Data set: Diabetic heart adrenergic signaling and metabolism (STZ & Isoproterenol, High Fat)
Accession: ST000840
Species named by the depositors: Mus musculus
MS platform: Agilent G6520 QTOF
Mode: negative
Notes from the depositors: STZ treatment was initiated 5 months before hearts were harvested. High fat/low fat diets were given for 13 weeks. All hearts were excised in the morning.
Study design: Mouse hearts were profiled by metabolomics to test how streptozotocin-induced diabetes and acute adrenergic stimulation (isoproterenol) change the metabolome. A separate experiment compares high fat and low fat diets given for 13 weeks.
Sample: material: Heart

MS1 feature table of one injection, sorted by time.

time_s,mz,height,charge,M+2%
1174,477.265,1.5e3,-,-
1174,345.092,1.2e3,-,-
1174,419.269,9.0e2,-,-
1174,297.825,8.4e2,-,-
1174,338.900,7.4e2,-,-
1174,136.892,7.1e2,-,-
1175,174.061,9.0e2,-,-
1175,440.875,7.4e2,-,-
1176,352.860,8.9e2,-,-
1176,299.821,7.2e2,-,-
1176,159.845,7.2e2,-,-
1177,473.279,1.2e3,-,-
1177,276.934,7.0e2,-,-
1178,444.242,9.3e2,-,-
1178,432.270,8.0e2,-,-
1178,406.246,7.0e2,-,-
1179,255.233,8.4e2,-,-
1179,505.288,7.9e2,-,-
1180,261.128,7.8e2,-,-
1181,275.106,9.0e2,-,-
1181,249.037,8.4e2,-,-
1181,409.282,7.6e2,-,-
1181,273.885,6.8e2,-,-
1183,383.059,1.4e3,-,-
1183,195.909,1.0e3,-,-
1183,347.207,7.9e2,-,-
1184,502.011,1.6e3,1,-
1184,715.104,1.1e3,-,-
1184,477.266,1.1e3,-,-
1184,427.999,8.9e2,-,-
1184,708.141,8.5e2,-,-
1184,419.279,8.0e2,-,-
1184,309.105,7.9e2,-,-
1184,439.052,6.9e2,-,-
1185,419.031,1.1e3,-,-
1185,384.011,9.1e2,-,-
1185,530.324,8.2e2,-,-
1186,210.999,1.4e3,-,-
1186,959.973,1.1e3,-,-
1186,450.030,1.0e3,-,-
1186,390.020,7.6e2,-,-
1187,364.239,1.0e3,-,-
1187,428.047,9.1e2,-,-
1187,419.215,6.8e2,-,-
1190,380.908,9.1e2,-,-
1191,416.270,9.3e2,-,-
1191,418.234,7.2e2,-,-
1191,391.247,6.9e2,-,-
1192,345.091,9.9e2,-,-
1192,515.287,9.2e2,-,-
1192,314.909,8.7e2,-,-
1192,440.870,7.5e2,-,-
1192,211.935,7.1e2,-,-
1193,233.047,1.4e3,-,-
1193,159.847,6.8e2,-,-
1194,444.246,9.5e2,-,-
1194,275.106,8.8e2,-,-
1195,501.266,1.1e3,-,-
1195,260.921,1.0e3,-,-
1196,423.277,1.4e3,-,-
1196,473.279,1.3e3,-,-
1196,1040.042,7.1e2,-,-
1197,290.911,1.3e3,-,-
1197,249.035,9.3e2,-,-
1197,289.058,7.8e2,-,-
1198,450.310,1.1e3,-,-
1198,235.923,8.9e2,-,-
1198,346.881,8.8e2,-,-
1198,404.234,7.5e2,-,-
1198,529.294,7.1e2,-,-
1199,603.960,7.2e2,-,-
1201,116.962,1.6e3,-,-
1201,327.020,1.0e3,-,-
1201,112.938,9.5e2,-,-
1203,581.368,1.3e3,-,-
1203,290.909,1.3e3,-,-
1203,432.264,8.6e2,-,-
1203,448.274,7.6e2,-,-
1204,249.040,9.2e2,-,-
1204,505.282,8.4e2,-,-
1205,450.316,1.1e3,-,-
1205,330.922,9.6e2,-,-
1205,691.977,8.5e2,-,-
1206,270.910,1.0e3,-,-
1206,491.276,8.7e2,-,-
1207,352.860,1.4e3,-,-
1207,491.263,9.4e2,-,-
1208,476.329,8.4e2,-,-
1208,278.154,7.7e2,-,-
1209,828.990,7.7e2,-,-
1210,318.885,7.9e2,-,-
1210,160.845,7.4e2,-,-
1211,176.045,1.4e3,-,-
1211,473.275,1.0e3,-,-
1212,501.272,8.8e2,-,-
1212,313.907,8.6e2,-,-
1212,255.233,8.1e2,-,-
1213,134.972,7.8e2,-,-
1213,274.052,7.3e2,-,-
1213,532.316,6.9e2,-,-
1215,260.920,9.8e2,-,-
1215,531.295,7.2e2,-,-
1216,138.939,9.7e2,-,-
1216,416.271,9.5e2,-,-
1216,397.866,8.3e2,-,-
1216,475.298,6.9e2,-,-
1217,314.906,1.2e3,-,-
1217,517.287,7.9e2,-,-
1218,176.896,7.6e2,-,-
1219,335.904,1.3e3,-,-
1219,450.312,1.1e3,-,-
1219,176.983,9.9e2,-,-
1219,530.318,7.9e2,-,-
1219,211.932,7.6e2,-,-
1220,259.923,1.4e3,-,-
1220,435.284,1.3e3,-,-
1220,473.283,9.8e2,-,-
1221,370.872,1.5e3,-,-
1222,440.874,8.9e2,-,-
1223,462.273,1.4e3,-,-
1223,290.908,1.3e3,-,-
1223,297.825,9.2e2,-,-
1224,459.308,9.3e2,-,-
1225,299.824,7.8e2,-,-
1227,432.267,9.4e2,-,-
1228,473.279,1.4e3,-,-
1228,488.287,1.2e3,-,-
1228,327.022,8.8e2,-,-
1228,558.065,8.0e2,-,-
1229,477.276,1.0e3,-,-
1229,297.827,9.5e2,-,-
1229,216.915,7.7e2,-,-
1230,270.906,9.8e2,-,-
1230,339.036,7.1e2,-,-
1231,581.368,1.2e3,-,-
1231,444.241,9.4e2,-,-
1231,476.327,8.6e2,-,-
1232,314.904,8.5e2,-,-
1232,276.934,7.1e2,-,-
1232,195.911,7.0e2,-,-
1233,177.040,8.2e2,-,-
1234,501.266,1.1e3,-,-
1235,249.037,9.5e2,-,-
1236,311.906,1.6e3,-,-
1237,260.921,9.1e2,-,-
1237,444.245,7.7e2,-,-
1238,435.283,1.3e3,-,-
1238,174.061,9.8e2,-,-
1240,325.024,1.6e3,-,-
1240,477.266,9.2e2,-,-
1240,475.301,8.3e2,-,-
1240,477.327,7.2e2,-,-
1242,488.285,1.3e3,-,-
1242,365.892,1.2e3,-,-
1243,530.325,8.3e2,-,-
1243,255.236,7.6e2,-,-
1243,747.092,7.3e2,-,-
1244,441.997,1.1e3,-,-
1244,150.042,8.5e2,-,-
1244,464.277,6.9e2,-,-
1245,725.109,1.6e3,-,-
1245,400.006,1.5e3,-,-
1245,505.275,8.3e2,-,-
1245,490.285,6.8e2,-,-
1246,466.029,1.1e3,-,-
1246,406.018,9.4e2,-,-
1246,275.108,9.2e2,-,-
1247,268.904,1.5e3,-,-
1248,325.021,1.5e3,-,-
1249,476.334,1.0e3,-,-
1250,477.274,8.7e2,-,-
1251,351.860,7.2e2,-,-
1252,423.276,1.2e3,-,-
1252,230.916,9.8e2,-,-
1252,491.269,9.1e2,-,-
1253,513.293,7.3e2,-,-
1254,352.859,1.5e3,1,-
1254,289.911,1.4e3,-,-
1255,192.070,7.6e2,-,-
1256,268.901,1.6e3,-,-
1256,270.898,1.2e3,-,-
1257,247.045,1.4e3,-,-
1257,313.908,7.9e2,-,-
1258,311.908,1.4e3,-,-
1258,504.300,7.6e2,-,-
1258,146.029,6.9e2,-,-
1259,230.919,1.3e3,-,-
1259,297.824,1.0e3,-,-
1260,477.268,8.5e2,-,-
1261,314.909,1.0e3,-,-
1261,398.865,7.1e2,-,-
1263,459.310,8.4e2,-,-
1263,490.294,7.4e2,-,-
1263,255.232,7.2e2,-,-
1264,450.314,9.2e2,-,-
1264,418.236,7.8e2,-,-
1264,197.958,7.6e2,-,-
1265,195.908,1.6e3,-,-
1265,530.317,7.8e2,-,-
1266,380.906,8.1e2,-,-
1266,364.237,8.0e2,-,-
1267,463.271,1.6e3,-,-
1267,515.286,9.4e2,-,-
1267,215.914,8.6e2,-,-
1267,444.241,8.2e2,-,-
1267,141.017,7.3e2,-,-
1268,249.041,7.5e2,-,-
1269,330.921,1.0e3,-,-
1270,255.231,6.9e2,-,-
1270,215.916,6.8e2,-,-
1272,294.892,1.5e3,-,-
1272,314.910,1.1e3,-,-
1272,275.110,1.0e3,-,-
1272,938.995,8.6e2,-,-
1272,397.868,8.4e2,-,-
1272,137.937,7.6e2,-,-
1272,367.887,7.0e2,-,-
1273,274.060,6.8e2,-,-
1274,255.235,7.0e2,-,-
1275,462.271,1.2e3,-,-
1276,289.911,1.5e3,-,-
1276,216.916,7.7e2,-,-
1278,635.358,7.5e2,-,-
1278,299.820,6.8e2,-,-
1279,365.889,1.0e3,-,-
1279,318.889,8.7e2,-,-
1280,174.059,1.0e3,-,-
1281,462.277,9.1e2,-,-
1282,313.909,7.7e2,-,-
1282,276.935,7.2e2,-,-
1283,233.061,1.3e3,-,-
1283,476.333,8.9e2,-,-
1283,439.882,7.7e2,-,-
1283,504.299,7.0e2,-,-
1284,216.913,6.8e2,-,-
1285,390.255,1.2e3,-,-
1285,195.910,1.1e3,-,-
1286,247.046,1.4e3,-,-
1286,260.921,1.2e3,-,-
1286,477.269,9.5e2,-,-
1287,325.024,1.2e3,-,-
1288,505.274,7.2e2,-,-
1290,276.931,7.9e2,-,-
1291,176.897,1.4e3,-,-
1291,235.924,8.7e2,-,-
1291,189.043,8.0e2,-,-
1291,318.146,7.1e2,-,-
1291,490.282,6.8e2,-,-
1292,313.907,8.1e2,-,-
1292,364.239,7.0e2,-,-
1294,289.911,1.5e3,-,-
1294,257.007,9.7e2,-,-
1295,195.907,1.4e3,-,-
1295,318.981,1.3e3,-,-
1295,338.899,1.1e3,-,-
1295,216.916,7.2e2,-,-
1296,463.277,1.3e3,-,-
1296,330.922,1.2e3,-,-
1296,573.025,8.6e2,-,-
1296,380.909,7.0e2,-,-
1296,360.981,6.9e2,-,-
1297,378.993,1.0e3,-,-
1297,959.977,9.9e2,-,-
1297,278.990,7.1e2,-,-
1299,412.824,7.5e2,-,-
1299,491.276,7.5e2,-,-
1300,325.018,1.0e3,-,-
1301,314.910,1.4e3,-,-
1301,276.934,7.2e2,-,-
1302,290.907,1.1e3,-,-
1302,462.271,1.0e3,-,-
1302,450.308,8.3e2,-,-
1302,270.909,7.7e2,-,-
1302,146.029,7.2e2,-,-
1303,245.007,1.2e3,-,-
1303,174.062,1.0e3,-,-
1303,501.268,8.6e2,-,-
1303,398.865,8.0e2,-,-
1304,303.012,1.3e3,-,-
1305,311.906,1.5e3,-,-
1305,370.869,1.4e3,-,-
1305,313.909,8.2e2,-,-
1305,456.833,8.0e2,-,-
1305,157.014,7.4e2,-,-
1306,294.890,1.3e3,-,-
1306,423.275,1.1e3,-,-
1306,380.904,7.6e2,-,-
1306,367.889,7.2e2,-,-
1307,463.272,1.5e3,-,-
1307,440.874,1.2e3,-,-
1307,275.103,8.9e2,-,-
1309,408.279,1.0e3,-,-
1309,318.885,9.2e2,-,-
1310,276.937,8.6e2,-,-
1310,490.292,7.8e2,-,-
1310,515.280,6.8e2,-,-
1311,214.998,1.1e3,-,-
1311,117.019,8.6e2,-,-
1312,462.273,9.8e2,-,-
1313,959.976,9.4e2,-,-
1314,176.045,1.1e3,-,-
1314,197.960,7.1e2,-,-
1315,417.099,1.4e3,-,-
1316,67.021,1.2e3,-,-
1317,528.925,1.3e3,-,-
1317,489.275,1.2e3,-,-
1317,489.059,9.9e2,-,-
1317,822.016,9.7e2,-,-
1317,199.042,8.3e2,-,-
1317,493.133,7.7e2,-,-
1317,705.987,7.5e2,-,-
1318,196.038,1.0e3,-,-
1318,820.043,8.4e2,-,-
1318,179.030,7.4e2,-,-
1318,824.002,6.9e2,-,-
1319,260.923,8.5e2,-,-
1319,295.146,7.5e2,-,-
1319,408.014,7.3e2,-,-
1319,424.096,7.0e2,-,-
1319,750.054,6.9e2,-,-
1320,802.034,1.6e3,1,-
1320,456.970,1.5e3,-,-
1320,380.991,1.2e3,-,-
1320,679.970,7.7e2,-,-
1320,753.063,7.3e2,2,-
1321,452.949,1.3e3,1,-
1322,959.970,8.5e2,-,-
1322,691.986,7.3e2,-,-
1323,379.991,1.5e3,-,-
1323,488.280,8.4e2,-,-
1323,438.088,6.9e2,-,-
1324,173.075,7.8e2,-,-
1325,434.298,1.1e3,-,-
1325,390.254,1.0e3,-,-
1326,711.940,6.8e2,-,-
1327,275.019,9.5e2,-,-
1329,489.280,1.4e3,-,-
1329,255.234,8.4e2,-,-
1329,488.282,8.1e2,-,-
1329,365.895,7.5e2,-,-
1329,253.019,7.3e2,-,-
1330,206.969,1.3e3,-,-
1330,294.891,1.1e3,-,-
1330,397.865,1.1e3,-,-
1330,423.276,9.0e2,-,-
1331,247.049,1.1e3,-,-
1331,477.267,8.4e2,-,-
1331,981.278,7.1e2,-,-
1334,462.275,9.7e2,-,-
1334,275.109,8.2e2,-,-
1334,398.869,7.7e2,-,-
1334,197.960,7.1e2,-,-
1335,807.990,1.6e3,-,-
1335,297.822,6.8e2,-,-
1336,350.864,9.7e2,-,-
1336,152.986,9.2e2,-,-
1336,195.909,7.9e2,-,-
1336,459.306,7.3e2,-,-
1337,330.921,1.2e3,-,-
1337,216.916,7.3e2,-,-
1338,477.273,8.0e2,-,-
1339,442.868,1.1e3,-,-
1339,534.813,9.5e2,-,-
1339,325.019,7.8e2,-,-
1340,432.267,7.2e2,-,-
1341,449.291,1.3e3,-,-
1343,313.909,8.7e2,-,-
1344,290.908,1.1e3,-,-
1345,247.044,1.2e3,-,-
1345,235.924,8.6e2,-,-
1345,473.276,8.4e2,-,-
1346,380.906,8.7e2,-,-
1346,390.257,8.5e2,-,-
1350,365.890,9.4e2,-,-
1351,313.911,1.1e3,-,-
1351,325.024,7.2e2,-,-
1352,138.941,1.1e3,-,-
1352,364.237,8.7e2,-,-
1353,330.922,1.4e3,-,-
1353,290.904,1.1e3,-,-
1353,503.278,1.1e3,-,-
1353,188.940,7.0e2,-,-
1354,294.892,1.3e3,-,-
1354,195.908,1.0e3,-,-
1354,275.107,9.4e2,-,-
1354,253.020,7.0e2,-,-
1355,197.957,7.7e2,-,-
1355,432.261,6.9e2,-,-
1356,442.872,9.4e2,-,-
1356,276.932,9.1e2,-,-
1357,177.042,8.8e2,-,-
1357,477.269,7.4e2,-,-
1358,503.274,9.6e2,-,-
1358,501.264,7.9e2,-,-
1359,233.047,1.4e3,-,-
1359,289.911,1.3e3,-,-
1360,273.884,8.9e2,-,-
1360,325.018,8.6e2,-,-
1361,290.907,8.3e2,-,-
1362,435.285,8.7e2,-,-
